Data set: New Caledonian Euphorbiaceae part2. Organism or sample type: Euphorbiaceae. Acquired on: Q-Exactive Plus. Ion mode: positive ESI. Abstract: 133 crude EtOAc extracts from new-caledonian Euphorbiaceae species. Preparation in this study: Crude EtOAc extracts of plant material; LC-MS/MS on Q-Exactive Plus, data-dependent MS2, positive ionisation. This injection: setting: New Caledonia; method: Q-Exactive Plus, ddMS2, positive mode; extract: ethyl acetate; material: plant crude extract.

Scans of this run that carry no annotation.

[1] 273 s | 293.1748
msms = [(83.0133, 100), (95.0497, 10), (95.0860, 47), (123.0807, 45), (125.0963, 38), (135.1169, 14), (141.0547, 46), (151.1118, 28), (153.0914, 10), (153.1275, 58)]

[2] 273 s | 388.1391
msms = [(212.0708, 39), (227.0939, 18), (255.0890, 85), (256.0953, 20), (268.0606, 44), (282.0763, 100), (282.1124, 41), (284.0916, 87), (286.0712, 37), (310.1076, 12)]

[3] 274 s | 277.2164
msms = [(67.0549, 41), (69.0705, 30), (79.0548, 50), (81.0704, 56), (93.0704, 100), (95.0860, 52), (107.0859, 67), (121.1014, 62), (135.1170, 56), (149.1326, 29)]

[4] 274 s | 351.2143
msms = [(63.9279, 24), (121.0625, 8), (163.1096, 14), (207.0993, 100), (241.0743, 14), (241.1111, 21), (259.0859, 20), (259.1206, 11), (263.1254, 22), (333.1732, 18)]

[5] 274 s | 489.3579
msms = [(95.0859, 42), (107.0860, 39), (121.1014, 36), (135.1171, 50), (189.1637, 69), (199.1484, 57), (203.1435, 39), (207.1744, 40), (217.1586, 100), (425.3434, 80)]

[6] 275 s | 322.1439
msms = [(134.0600, 1), (292.0964, 20), (293.1008, 2), (304.1337, 2), (307.1198, 5), (322.1436, 100)]

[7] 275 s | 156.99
msms = [(73.0290, 4), (74.9381, 30), (78.9976, 15), (92.9485, 10), (97.0080, 28), (106.9922, 80), (115.9643, 100), (125.0027, 85), (126.9554, 3), (133.9747, 18)]

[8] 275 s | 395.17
msms = [(57.0705, 3), (98.0968, 100), (99.1001, 3), (182.1538, 17), (195.0997, 6), (311.1169, 52), (312.1188, 4), (324.2284, 9), (350.2435, 5), (395.1749, 3)]

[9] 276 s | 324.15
msms = [(134.0602, 3), (292.0960, 8), (293.0998, 70), (294.1019, 14), (305.1368, 9), (308.1233, 19), (309.1260, 6), (324.1497, 100)]

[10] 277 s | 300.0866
msms = [(63.9671, 4), (63.9707, 20), (181.0498, 3), (228.0659, 10), (244.0603, 9), (257.0673, 6), (284.0539, 6), (285.0624, 61), (286.0646, 3), (300.0863, 100)]

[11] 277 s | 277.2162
msms = [(67.0548, 43), (79.0547, 49), (81.0703, 52), (93.0703, 100), (95.0859, 39), (107.0858, 70), (121.1012, 49), (135.1168, 53), (149.1323, 31), (277.2156, 34)]

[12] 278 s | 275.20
msms = [(81.0704, 42), (91.0546, 51), (93.0704, 34), (95.0860, 37), (105.0702, 85), (119.0857, 89), (133.1012, 84), (147.1168, 84), (159.1168, 37), (275.2003, 100)]

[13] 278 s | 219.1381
msms = [(119.0856, 43), (131.0855, 31), (133.1011, 21), (145.0647, 35), (145.1012, 14), (159.1165, 16), (163.0753, 62), (173.1324, 100), (201.1270, 24), (219.1379, 31)]

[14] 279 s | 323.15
msms = [(134.0600, 4), (254.0811, 2), (289.1095, 2), (290.1149, 2), (292.0963, 56), (293.0995, 17), (304.1329, 6), (307.1198, 14), (308.1239, 6), (323.1467, 100)]

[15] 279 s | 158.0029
msms = [(55.9351, 15), (74.9381, 9), (78.9975, 21), (97.0079, 31), (106.9922, 100), (115.9642, 23), (117.9596, 13), (125.0026, 100), (128.9508, 17), (135.9453, 8)]

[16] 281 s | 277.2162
msms = [(67.0548, 41), (71.0861, 31), (79.0547, 54), (81.0703, 56), (93.0703, 100), (95.0859, 45), (105.0701, 31), (107.0858, 62), (121.1012, 42), (135.1168, 50)]

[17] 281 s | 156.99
msms = [(64.0207, 3), (74.9380, 29), (78.9975, 14), (92.9484, 9), (97.0079, 26), (106.9922, 83), (115.9642, 100), (125.0026, 85), (126.9552, 4), (133.9746, 17)]

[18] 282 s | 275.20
msms = [(81.0703, 41), (91.0545, 47), (93.0701, 32), (95.0859, 36), (105.0701, 75), (119.0856, 75), (131.0852, 31), (133.1011, 98), (147.1167, 71), (275.2002, 100)]

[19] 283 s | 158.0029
msms = [(55.9351, 13), (74.9381, 9), (78.9975, 19), (97.0079, 32), (106.9922, 94), (115.9642, 25), (117.9596, 13), (125.0026, 100), (128.9508, 15), (135.9453, 8)]

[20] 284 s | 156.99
msms = [(74.9381, 30), (78.9975, 13), (92.9485, 10), (97.0080, 23), (106.9922, 72), (110.0716, 3), (113.9642, 2), (115.9643, 100), (125.0026, 77), (133.9746, 17)]

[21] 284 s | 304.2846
msms = [(56.0500, 15), (60.0451, 100), (69.0703, 10), (74.0606, 16), (81.0703, 7), (95.0857, 11), (122.0811, 15), (256.2635, 62), (268.2633, 15), (304.2849, 41)]

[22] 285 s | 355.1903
msms = [(81.0703, 16), (95.0858, 15), (109.1015, 15), (133.1015, 14), (199.0753, 26), (209.0962, 12), (217.0858, 100), (281.1172, 17), (337.1781, 21), (355.1887, 15)]

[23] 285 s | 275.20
msms = [(81.0703, 53), (91.0547, 34), (93.0702, 40), (95.0860, 34), (105.0701, 68), (107.0859, 37), (119.0856, 69), (133.1011, 100), (147.1167, 68), (275.1997, 73)]

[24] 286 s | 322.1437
msms = [(64.9495, 1), (134.0601, 1), (135.0800, 1), (292.0963, 18), (293.1000, 2), (304.1319, 2), (307.1202, 5), (322.1433, 100)]

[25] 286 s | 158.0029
msms = [(55.9351, 12), (74.9380, 10), (78.9975, 18), (97.0079, 31), (106.9921, 96), (115.9642, 25), (117.9596, 14), (125.0025, 100), (128.9507, 14), (135.9453, 7)]

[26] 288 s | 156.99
msms = [(74.9380, 30), (78.9975, 12), (92.9484, 9), (97.0079, 20), (106.9921, 58), (115.9642, 100), (116.9725, 2), (125.0025, 68), (126.9556, 2), (133.9745, 18)]

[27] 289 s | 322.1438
msms = [(62.0607, 4), (81.0703, 1), (121.1011, 1), (134.0598, 1), (292.0965, 21), (293.0997, 2), (304.1334, 2), (307.1203, 5), (322.1435, 100)]

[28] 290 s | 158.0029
msms = [(55.9351, 11), (74.9381, 10), (78.9976, 19), (97.0080, 29), (106.9923, 99), (115.9643, 25), (117.9598, 13), (125.0027, 100), (128.9509, 14), (135.9454, 7)]

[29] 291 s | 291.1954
msms = [(57.0706, 100), (67.0549, 25), (81.0705, 22), (85.0653, 87), (95.0496, 26), (109.1014, 24), (119.0858, 19), (137.0961, 27), (163.1118, 20), (207.1379, 19)]

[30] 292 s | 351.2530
msms = [(81.0704, 49), (93.0702, 51), (105.0702, 42), (107.0856, 42), (133.1012, 88), (135.1169, 80), (147.1169, 78), (159.1170, 43), (161.1325, 48), (259.2054, 100)]

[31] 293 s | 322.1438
msms = [(62.0607, 3), (95.0858, 1), (109.1016, 1), (134.0598, 2), (292.0963, 21), (293.0994, 2), (304.1325, 3), (307.1200, 5), (308.1259, 1), (322.1435, 100)]

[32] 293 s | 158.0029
msms = [(55.9351, 11), (74.9380, 11), (78.9975, 18), (97.0079, 31), (106.9922, 95), (115.9642, 27), (117.9596, 15), (125.0025, 100), (128.9507, 14), (135.9453, 7)]

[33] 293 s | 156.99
msms = [(74.9380, 32), (78.9975, 13), (92.9484, 9), (97.0079, 26), (106.9922, 71), (110.0714, 3), (115.9642, 100), (116.9729, 2), (125.0026, 77), (133.9746, 18)]

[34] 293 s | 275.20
msms = [(81.0703, 43), (91.0546, 52), (95.0858, 43), (105.0700, 78), (107.0856, 44), (119.0856, 100), (133.1011, 97), (145.1006, 40), (147.1167, 73), (275.2000, 95)]

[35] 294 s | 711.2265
msms = [(64.0005, 68), (126.1162, 4), (199.0988, 4), (274.9650, 4), (383.4242, 4), (579.5043, 5), (711.2253, 100)]

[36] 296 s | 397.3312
msms = [(57.0706, 46), (67.0547, 55), (69.0704, 45), (71.0861, 42), (81.0703, 91), (93.0703, 43), (95.0859, 100), (107.0858, 36), (109.1014, 52), (121.1012, 60)]

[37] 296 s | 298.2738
msms = [(67.0548, 73), (69.0705, 58), (79.0545, 36), (81.0703, 88), (83.0860, 54), (93.0703, 57), (95.0858, 100), (107.0858, 39), (109.1015, 38), (280.2632, 96)]

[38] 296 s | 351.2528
msms = [(81.0704, 53), (93.0702, 61), (95.0859, 55), (119.0857, 60), (121.1014, 53), (133.1012, 76), (135.1169, 61), (147.1168, 98), (161.1324, 64), (259.2054, 100)]

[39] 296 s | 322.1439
msms = [(62.0607, 11), (81.0703, 2), (95.0860, 2), (107.0859, 1), (109.1014, 1), (292.0965, 20), (293.1005, 2), (304.1301, 2), (307.1199, 7), (322.1434, 100)]

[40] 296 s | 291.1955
msms = [(71.0861, 100), (95.0495, 24), (95.0859, 25), (99.0807, 77), (107.0859, 18), (151.1117, 27), (177.0910, 18), (193.1221, 37), (245.1897, 22), (291.1951, 38)]

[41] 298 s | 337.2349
msms = [(63.8855, 61), (81.0702, 5), (94.8876, 4), (101.1095, 3), (125.0076, 3), (142.9693, 3), (212.1933, 3), (243.1080, 16), (319.2126, 6), (337.2346, 100)]

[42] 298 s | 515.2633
msms = [(66.0982, 1), (73.9875, 1), (165.1610, 1), (185.9716, 1), (236.1499, 6), (340.2028, 1), (455.2781, 1), (487.2690, 13), (515.2624, 100)]

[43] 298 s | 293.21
msms = [(67.0549, 8), (71.0860, 11), (81.0704, 10), (93.0702, 8), (95.0493, 11), (95.0859, 11), (151.1117, 100), (219.1019, 11), (275.1635, 8), (293.2098, 14)]

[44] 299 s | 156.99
msms = [(74.9380, 32), (78.9975, 12), (92.9484, 9), (97.0079, 22), (106.9922, 62), (110.0718, 2), (115.9642, 100), (125.0025, 68), (126.9552, 2), (133.9746, 17)]

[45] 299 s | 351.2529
msms = [(81.0704, 58), (93.0703, 78), (105.0701, 58), (107.0857, 60), (119.0857, 77), (133.1011, 82), (135.1167, 68), (147.1167, 89), (161.1322, 60), (259.2055, 100)]

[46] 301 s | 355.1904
msms = [(81.0704, 7), (95.0859, 7), (109.1017, 8), (171.0804, 8), (173.0959, 15), (175.0389, 6), (199.0753, 35), (217.0858, 100), (235.0970, 6), (337.1790, 11)]

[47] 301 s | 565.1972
msms = [(256.0603, 21), (256.0966, 55), (266.0804, 10), (280.0966, 11), (308.0917, 24), (310.1077, 16), (322.1435, 100), (323.1474, 10), (509.1332, 17), (565.1974, 15)]

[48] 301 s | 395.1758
msms = [(96.0811, 3), (98.0969, 100), (182.1541, 16), (197.2012, 8), (311.1172, 56), (312.1195, 4), (377.3517, 4), (395.1748, 5)]

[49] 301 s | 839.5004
msms = [(518.2953, 48), (519.2968, 7), (573.3375, 11), (601.3314, 14), (632.3735, 21), (645.3958, 11), (712.4364, 9), (811.5047, 26), (812.5061, 6), (839.4999, 100)]

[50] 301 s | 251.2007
msms = [(67.0549, 89), (81.0704, 100), (93.0704, 26), (95.0860, 61), (107.0859, 23), (109.1015, 27), (121.1014, 30), (123.1170, 18), (135.1169, 29), (163.1117, 14)]

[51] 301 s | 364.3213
msms = [(88.0762, 8), (91.0546, 100), (102.0916, 5), (118.0865, 6), (242.2476, 13), (254.2475, 3), (256.2633, 54), (257.2667, 5), (272.2581, 35), (364.3209, 26)]

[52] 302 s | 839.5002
msms = [(518.2952, 66), (519.2978, 29), (573.3365, 15), (601.3318, 17), (632.3751, 29), (633.3771, 19), (645.3950, 13), (811.5049, 23), (812.5079, 27), (839.4998, 100)]

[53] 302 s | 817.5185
msms = [(84.0810, 3), (100.1124, 100), (101.1157, 3), (128.1071, 4), (156.1017, 3), (256.1655, 12), (308.1967, 12), (336.1915, 6), (407.2656, 11), (435.2575, 4)]

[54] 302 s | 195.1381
msms = [(67.0549, 46), (81.0341, 35), (81.0704, 100), (93.0703, 63), (95.0859, 48), (125.0599, 82), (135.1169, 45), (166.9952, 54), (185.0059, 41), (195.1382, 49)]

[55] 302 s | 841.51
msms = [(518.2946, 46), (519.2985, 75), (520.3013, 20), (602.3336, 20), (633.3780, 32), (646.3999, 18), (713.4391, 19), (812.5090, 52), (813.5107, 23), (841.5061, 100)]

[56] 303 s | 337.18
msms = [(105.0703, 23), (107.0857, 16), (119.0856, 16), (121.1015, 19), (133.1012, 27), (161.1325, 16), (165.0547, 19), (171.0807, 16), (199.0755, 68), (217.0860, 100)]

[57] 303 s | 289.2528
msms = [(81.0703, 34), (93.0704, 18), (95.0860, 48), (107.0858, 31), (109.1015, 30), (121.1012, 23), (123.1170, 28), (135.1168, 17), (149.1326, 43), (163.1481, 100)]

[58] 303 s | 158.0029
msms = [(55.9351, 9), (74.9381, 13), (76.9335, 6), (78.9976, 18), (97.0080, 31), (106.9923, 92), (115.9643, 30), (117.9597, 17), (125.0027, 100), (128.9509, 12)]

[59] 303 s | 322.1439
msms = [(67.0548, 1), (81.0704, 1), (109.1011, 1), (121.1013, 1), (134.0602, 1), (292.0966, 20), (293.0997, 2), (304.1341, 2), (307.1203, 6), (322.1436, 100)]

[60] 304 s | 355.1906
msms = [(59.0499, 12), (81.0705, 11), (95.0857, 10), (103.0756, 28), (107.0857, 9), (151.0750, 13), (173.0961, 14), (199.0756, 39), (217.0859, 100), (337.1799, 11)]

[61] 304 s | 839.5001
msms = [(518.2946, 50), (519.2990, 6), (573.3389, 8), (601.3314, 10), (632.3734, 20), (645.3958, 13), (712.4390, 8), (811.5070, 23), (812.5067, 8), (839.4991, 100)]

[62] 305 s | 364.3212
msms = [(88.0761, 9), (91.0546, 100), (92.0581, 4), (102.0916, 7), (118.0866, 5), (242.2478, 11), (254.2475, 4), (256.2633, 58), (272.2580, 35), (364.3208, 27)]

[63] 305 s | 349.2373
msms = [(67.0548, 62), (81.0704, 81), (93.0703, 68), (95.0860, 71), (107.0858, 71), (119.0856, 77), (131.0857, 57), (133.1014, 65), (145.1013, 100), (147.1169, 63)]

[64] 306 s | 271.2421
msms = [(81.0704, 33), (95.0860, 47), (109.1015, 64), (121.1015, 33), (149.1326, 39), (161.1325, 39), (175.1483, 37), (201.1639, 30), (215.1794, 34), (271.2419, 100)]

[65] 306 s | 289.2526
msms = [(81.0703, 31), (95.0859, 29), (107.0859, 22), (109.1015, 24), (121.1013, 21), (123.1170, 24), (135.1167, 16), (149.1325, 43), (163.1481, 100), (289.2514, 14)]

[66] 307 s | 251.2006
msms = [(67.0549, 93), (79.0548, 18), (81.0704, 100), (93.0702, 31), (95.0859, 63), (107.0858, 23), (109.1014, 28), (121.1014, 35), (123.1168, 22), (135.1169, 36)]

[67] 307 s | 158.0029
msms = [(55.9351, 9), (74.9381, 14), (76.9335, 6), (78.9975, 17), (97.0079, 33), (106.9922, 94), (115.9642, 37), (117.9596, 19), (125.0026, 100), (128.9508, 12)]

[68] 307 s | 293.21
msms = [(69.0705, 12), (81.0704, 13), (93.0703, 11), (95.0859, 16), (105.0702, 14), (133.1012, 15), (147.1169, 11), (151.1117, 18), (275.2001, 23), (293.2108, 100)]

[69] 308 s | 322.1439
msms = [(62.0607, 2), (81.0703, 2), (95.0858, 2), (134.0602, 1), (292.0965, 20), (293.1000, 1), (304.1342, 2), (307.1195, 5), (308.1247, 1), (322.1436, 100)]

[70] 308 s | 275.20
msms = [(81.0704, 40), (91.0546, 35), (93.0702, 48), (95.0858, 39), (105.0701, 54), (119.0855, 60), (131.0854, 36), (133.1013, 73), (147.1169, 62), (275.2004, 100)]

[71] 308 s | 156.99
msms = [(74.9381, 31), (78.9975, 10), (92.9485, 9), (97.0080, 18), (106.9922, 55), (115.9643, 100), (125.0026, 58), (133.9746, 17)]

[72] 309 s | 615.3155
msms = [(134.0963, 13), (156.0786, 8), (202.0837, 8), (222.1102, 11), (293.1261, 20), (365.1837, 39), (458.2046, 65), (530.2621, 30), (587.3174, 12), (615.3152, 100)]

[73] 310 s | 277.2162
msms = [(67.0549, 37), (69.0705, 23), (79.0548, 50), (81.0704, 50), (93.0703, 100), (95.0859, 42), (107.0858, 65), (121.1013, 53), (135.1168, 67), (149.1325, 33)]

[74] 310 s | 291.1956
msms = [(55.0549, 52), (79.0547, 50), (81.0704, 72), (93.0704, 68), (95.0859, 66), (111.0807, 100), (163.1116, 56), (179.1068, 52), (245.1899, 78), (291.1960, 66)]

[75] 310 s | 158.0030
msms = [(55.9351, 10), (74.9381, 12), (78.9976, 18), (97.0080, 32), (106.9923, 95), (115.9643, 35), (117.9597, 19), (125.0027, 100), (128.9509, 12), (133.9747, 6)]

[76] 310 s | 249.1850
msms = [(71.0861, 100), (81.0703, 14), (93.0702, 18), (99.0808, 57), (119.0857, 13), (133.1012, 17), (137.0596, 21), (151.1117, 29), (167.1067, 14), (249.1852, 17)]

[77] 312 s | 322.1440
msms = [(65.9421, 1), (81.0704, 1), (93.0704, 1), (95.0857, 1), (135.0436, 1), (292.0965, 22), (293.0992, 1), (304.1334, 3), (307.1205, 7), (322.1435, 100)]

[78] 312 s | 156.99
msms = [(63.9675, 2), (74.9381, 32), (78.9975, 8), (92.9485, 10), (97.0080, 16), (106.9923, 47), (115.9643, 100), (125.0027, 50), (133.9747, 17)]

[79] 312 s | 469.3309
msms = [(95.0859, 71), (107.0857, 74), (109.1016, 58), (119.0857, 92), (121.1016, 54), (147.1169, 50), (159.1166, 60), (161.1325, 100), (203.1436, 83), (249.1482, 85)]

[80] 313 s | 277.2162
msms = [(67.0548, 26), (79.0547, 50), (81.0704, 51), (93.0703, 100), (95.0859, 38), (107.0858, 72), (121.1013, 78), (135.1168, 97), (149.1324, 41), (277.2162, 23)]

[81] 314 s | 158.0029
msms = [(55.9351, 9), (74.9381, 12), (78.9976, 18), (97.0080, 31), (106.9923, 88), (115.9643, 33), (117.9597, 17), (125.0027, 100), (128.9509, 11), (133.9746, 6)]

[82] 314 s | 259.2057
msms = [(105.0702, 18), (117.0701, 36), (129.0700, 16), (131.0856, 32), (133.1012, 40), (159.1168, 100), (171.1168, 27), (173.1325, 68), (185.1324, 37), (199.1480, 17)]

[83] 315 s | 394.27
msms = [(67.0550, 2), (81.0705, 3), (98.0970, 100), (107.0866, 4), (119.0860, 2), (182.1543, 17), (207.1002, 10), (299.1853, 7), (311.1176, 56), (317.1944, 3)]

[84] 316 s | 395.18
msms = [(98.0970, 100), (99.1003, 3), (182.1544, 16), (207.0995, 11), (299.1868, 5), (311.1175, 54), (312.1201, 5), (317.1949, 5)]

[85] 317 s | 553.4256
msms = [(67.0549, 54), (81.0704, 89), (95.0860, 100), (109.1015, 52), (119.0857, 45), (133.1012, 52), (145.1012, 57), (157.1012, 44), (159.1169, 52), (171.1168, 44)]

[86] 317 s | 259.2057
msms = [(105.0702, 24), (117.0701, 39), (129.0700, 18), (131.0856, 36), (133.1012, 45), (159.1168, 100), (171.1167, 26), (173.1325, 69), (185.1324, 39), (199.1482, 22)]

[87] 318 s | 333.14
msms = [(131.0002, 12), (169.0158, 11), (174.9900, 26), (177.0207, 9), (185.0107, 18), (189.0055, 29), (191.0362, 9), (199.0263, 15), (203.0207, 9), (315.1629, 100)]

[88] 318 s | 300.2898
msms = [(56.0502, 2), (57.0706, 16), (58.0659, 36), (64.0076, 4), (69.0706, 2), (71.0861, 11), (85.1018, 7), (104.0710, 62), (282.2785, 3), (300.2898, 100)]

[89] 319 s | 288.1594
msms = [(201.0784, 10), (202.0862, 10), (204.1018, 7), (217.0730, 3), (232.0967, 100), (233.1001, 8), (288.1592, 17)]

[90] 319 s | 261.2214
msms = [(81.0704, 48), (93.0703, 50), (95.0860, 72), (107.0858, 61), (109.1015, 56), (121.1014, 58), (149.1325, 43), (203.1793, 54), (243.2107, 100), (261.2213, 95)]

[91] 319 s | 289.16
msms = [(201.0784, 12), (202.0859, 12), (203.0896, 2), (204.1019, 8), (217.0732, 3), (232.0967, 100), (233.1000, 24), (289.1623, 5)]

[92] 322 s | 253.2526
msms = [(57.0706, 78), (67.0548, 27), (69.0705, 15), (71.0861, 100), (81.0704, 61), (83.0860, 14), (85.1016, 24), (95.0859, 49), (109.1014, 19), (141.1272, 14)]

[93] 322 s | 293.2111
msms = [(55.0549, 2), (67.0548, 2), (71.0861, 3), (81.0703, 4), (93.0704, 3), (95.0496, 4), (95.0859, 4), (107.0858, 2), (151.1117, 14), (293.2110, 100)]

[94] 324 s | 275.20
msms = [(67.0549, 19), (81.0704, 26), (91.0547, 47), (105.0702, 66), (119.0857, 38), (131.0857, 26), (133.1013, 100), (145.1012, 29), (147.1168, 42), (275.2005, 75)]

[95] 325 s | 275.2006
msms = [(79.0548, 56), (81.0704, 59), (93.0703, 100), (105.0702, 75), (107.0858, 71), (119.0857, 57), (121.1013, 66), (133.1012, 96), (135.1168, 74), (147.1168, 56)]

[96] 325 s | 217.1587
msms = [(91.0546, 52), (117.0701, 93), (129.0701, 31), (131.0856, 84), (133.1014, 33), (143.0856, 43), (157.0109, 32), (157.1011, 27), (199.1483, 50), (217.1586, 100)]

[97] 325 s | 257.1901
msms = [(117.0702, 24), (131.0856, 79), (143.0856, 26), (145.1012, 100), (157.1012, 26), (159.1168, 40), (171.1168, 24), (183.1169, 21), (185.1326, 24), (257.1899, 43)]

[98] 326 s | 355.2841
msms = [(55.0550, 61), (57.0342, 29), (67.0548, 56), (69.0705, 98), (81.0704, 100), (83.0861, 65), (93.0702, 35), (95.0859, 84), (97.1016, 40), (109.1015, 42)]

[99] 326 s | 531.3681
msms = [(95.0860, 43), (107.0858, 37), (121.1014, 34), (135.1169, 52), (175.1481, 37), (189.1637, 100), (199.1480, 53), (203.1429, 48), (217.1586, 69), (467.3513, 37)]

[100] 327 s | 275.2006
msms = [(81.0706, 36), (91.0549, 61), (95.0861, 38), (105.0705, 79), (119.0860, 90), (133.1016, 99), (147.1172, 93), (159.1170, 32), (161.1327, 31), (275.2011, 100)]

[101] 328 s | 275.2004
msms = [(79.0548, 57), (81.0704, 67), (91.0546, 58), (93.0703, 87), (105.0702, 89), (107.0859, 68), (119.0857, 82), (121.1013, 60), (133.1012, 100), (147.1168, 65)]

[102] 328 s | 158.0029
msms = [(74.9381, 17), (76.9335, 8), (78.9975, 17), (97.0080, 33), (106.9922, 94), (115.9643, 49), (117.9597, 26), (125.0026, 100), (128.9508, 9), (133.9746, 8)]

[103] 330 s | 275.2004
msms = [(81.0703, 43), (91.0546, 49), (93.0703, 32), (95.0858, 31), (105.0701, 85), (119.0857, 83), (133.1012, 100), (145.1012, 36), (147.1167, 73), (275.2003, 87)]

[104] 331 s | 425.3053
msms = [(95.0858, 87), (109.1014, 56), (133.1010, 59), (135.1169, 78), (147.1167, 64), (161.1324, 83), (189.1272, 56), (203.1793, 100), (207.1374, 80), (425.3055, 74)]

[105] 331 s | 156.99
msms = [(74.9380, 31), (78.9975, 6), (92.9484, 11), (97.0079, 10), (106.9922, 33), (115.9642, 100), (125.0025, 37), (133.9745, 18)]

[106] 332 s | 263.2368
msms = [(67.0548, 61), (81.0704, 100), (93.0702, 30), (95.0859, 96), (107.0858, 24), (109.1014, 58), (121.1013, 25), (123.1168, 26), (133.1012, 24), (263.2360, 27)]

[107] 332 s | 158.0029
msms = [(74.9381, 18), (76.9335, 7), (78.9975, 17), (97.0080, 31), (106.9922, 92), (115.9643, 48), (117.9597, 24), (125.0026, 100), (128.9508, 9), (133.9747, 8)]

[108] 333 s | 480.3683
msms = [(56.0502, 8), (86.0605, 11), (100.0760, 8), (127.0754, 30), (182.1174, 19), (208.1329, 8), (224.1278, 16), (226.1436, 100), (227.1469, 8), (480.3682, 61)]

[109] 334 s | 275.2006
msms = [(67.0549, 48), (79.0548, 45), (93.0703, 44), (105.0702, 74), (107.0859, 52), (119.0858, 72), (133.1013, 86), (147.1168, 56), (149.0961, 100), (275.2006, 72)]

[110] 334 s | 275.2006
msms = [(67.0549, 62), (79.0548, 72), (81.0704, 65), (93.0703, 82), (105.0702, 92), (107.0858, 85), (119.0857, 79), (133.1013, 100), (147.1169, 65), (149.0961, 99)]

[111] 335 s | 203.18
msms = [(81.0703, 20), (84.9601, 31), (95.0858, 47), (105.0701, 27), (107.0857, 33), (109.1013, 36), (119.0856, 24), (133.1011, 43), (147.1167, 76), (203.1792, 100)]

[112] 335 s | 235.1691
msms = [(57.0705, 32), (81.0703, 2), (95.0858, 2), (121.1011, 2), (123.0441, 2), (179.1065, 44), (180.1096, 3), (189.1634, 2), (219.1371, 2), (235.1689, 100)]

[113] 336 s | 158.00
msms = [(55.9351, 8), (74.9380, 19), (76.9335, 9), (78.9975, 16), (97.0079, 31), (106.9922, 92), (115.9642, 48), (117.9596, 25), (125.0026, 100), (128.9508, 9)]

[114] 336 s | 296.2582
msms = [(57.0706, 100), (67.0548, 35), (69.0704, 16), (81.0704, 32), (93.0703, 16), (95.0858, 28), (109.1014, 28), (127.1118, 47), (135.1168, 21), (169.1222, 24)]

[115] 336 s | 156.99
msms = [(74.9381, 31), (78.9975, 6), (92.9485, 10), (97.0080, 10), (106.9923, 30), (115.9643, 100), (125.0026, 33), (133.9747, 17)]

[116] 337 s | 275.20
msms = [(79.0547, 34), (81.0703, 36), (91.0546, 50), (93.0702, 41), (105.0701, 88), (107.0857, 35), (119.0856, 71), (133.1011, 93), (147.1167, 80), (275.2001, 100)]

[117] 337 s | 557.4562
msms = [(67.0548, 68), (69.0704, 63), (81.0703, 100), (95.0859, 96), (105.0701, 48), (109.1014, 55), (119.0856, 69), (147.1166, 46), (161.1323, 44), (557.4561, 48)]

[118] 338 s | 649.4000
msms = [(174.9902, 44), (185.0110, 37), (189.0058, 99), (199.0265, 33), (203.0215, 28), (215.0211, 25), (223.0265, 25), (225.0423, 24), (237.0417, 25), (335.1518, 100)]
